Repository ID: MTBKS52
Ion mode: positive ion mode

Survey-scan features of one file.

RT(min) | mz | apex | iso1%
15.70 | 540.554 | 3.6e1 | -
15.70 | 524.521 | 3.3e1 | -
15.70 | 508.497 | 2.4e1 | -
15.70 | 506.470 | 1.6e1 | -
15.70 | 480.461 | 1.3e1 | -
15.70 | 670.622 | 1.3e1 | -
15.70 | 172.995 | 8.1e0 | -
15.71 | 616.581 | 2.5e1 | -
15.71 | 591.572 | 2.0e1 | -
15.71 | 273.170 | 1.6e1 | -
15.71 | 228.200 | 7.1e0 | -
15.72 | 186.985 | 3.6e1 | -
15.72 | 841.525 | 3.6e1 | 61
15.72 | 562.535 | 3.5e1 | -
15.72 | 510.509 | 3.0e1 | -
15.72 | 560.518 | 2.4e1 | -
15.72 | 534.514 | 2.2e1 | -
15.72 | 786.504 | 1.7e1 | -
15.72 | 514.543 | 1.4e1 | -
15.72 | 705.726 | 1.3e1 | -
15.72 | 124.967 | 9.2e0 | -
15.72 | 468.446 | 9.1e0 | -
15.73 | 632.611 | 2.9e1 | -
15.73 | 567.575 | 2.4e1 | -
15.74 | 521.484 | 1.8e1 | -
15.74 | 678.697 | 1.6e1 | -
15.74 | 105.960 | 1.3e1 | -
15.74 | 780.713 | 7.1e0 | -
15.75 | 608.615 | 3.4e1 | -
15.75 | 630.611 | 2.8e1 | -
15.75 | 571.508 | 1.1e1 | -
15.75 | 304.902 | 5.0e0 | -
15.75 | 145.958 | 3.0e1 | -
15.75 | 157.087 | 9.1e0 | -
15.76 | 538.543 | 3.8e1 | -
15.76 | 636.664 | 2.6e1 | -
15.76 | 115.964 | 2.5e1 | -
15.76 | 619.603 | 2.2e1 | -
15.76 | 182.196 | 1.9e1 | -
15.77 | 539.548 | 2.3e1 | -
15.77 | 561.528 | 1.9e1 | -
15.77 | 589.550 | 1.8e1 | -
15.78 | 660.646 | 2.5e1 | -
15.78 | 547.502 | 1.1e1 | -
15.78 | 354.200 | 1.1e1 | -
15.78 | 125.969 | 7.8e0 | -
15.79 | 552.564 | 3.3e1 | -
15.79 | 596.605 | 3.2e1 | -
15.79 | 656.604 | 1.8e1 | -
15.79 | 575.536 | 1.8e1 | -
15.80 | 565.570 | 2.7e1 | -
15.80 | 581.596 | 2.3e1 | -
15.80 | 632.623 | 2.3e1 | -
15.80 | 534.505 | 2.3e1 | -
15.80 | 535.510 | 2.2e1 | -
15.80 | 570.593 | 1.6e1 | -
15.80 | 504.452 | 1.1e1 | -
15.80 | 511.516 | 7.2e0 | -
15.80 | 224.987 | 7.1e0 | -
15.80 | 529.560 | 6.1e0 | -
15.80 | 582.601 | 3.3e1 | -
15.80 | 548.523 | 2.9e1 | -
15.80 | 664.684 | 2.3e1 | -
15.80 | 616.591 | 2.3e1 | -
15.80 | 138.979 | 1.8e1 | -
15.80 | 453.794 | 1.7e1 | -
15.80 | 514.532 | 1.6e1 | -
15.80 | 472.499 | 1.0e1 | -
15.81 | 554.575 | 3.7e1 | -
15.81 | 564.547 | 3.6e1 | -
15.81 | 562.549 | 3.4e1 | -
15.81 | 241.896 | 7.1e0 | -
15.82 | 574.538 | 2.3e1 | -
15.82 | 633.611 | 2.0e1 | -
15.82 | 716.225 | 1.6e1 | -
15.82 | 136.026 | 1.3e1 | -
15.82 | 691.696 | 1.3e1 | -
15.82 | 714.688 | 1.2e1 | -
15.82 | 507.278 | 9.1e0 | -
15.83 | 223.996 | 3.7e1 | -
15.83 | 636.648 | 3.3e1 | -
15.83 | 684.643 | 1.5e1 | -
15.84 | 512.526 | 2.3e1 | -
15.84 | 115.968 | 2.0e1 | -
15.84 | 647.621 | 1.6e1 | -
15.84 | 494.464 | 1.4e1 | -
15.84 | 158.972 | 1.1e1 | -
15.85 | 540.568 | 3.4e1 | -
15.85 | 638.672 | 2.5e1 | -
15.85 | 142.994 | 2.2e1 | -
15.85 | 754.702 | 8.1e0 | -
15.86 | 622.622 | 3.8e1 | -
15.86 | 138.988 | 1.6e1 | -
15.86 | 480.405 | 1.1e1 | -
15.86 | 588.554 | 2.9e1 | -
15.86 | 598.638 | 1.4e1 | -
15.87 | 594.609 | 3.7e1 | -
15.87 | 648.653 | 3.4e1 | -
15.87 | 619.618 | 2.4e1 | -
15.87 | 664.675 | 2.0e1 | -
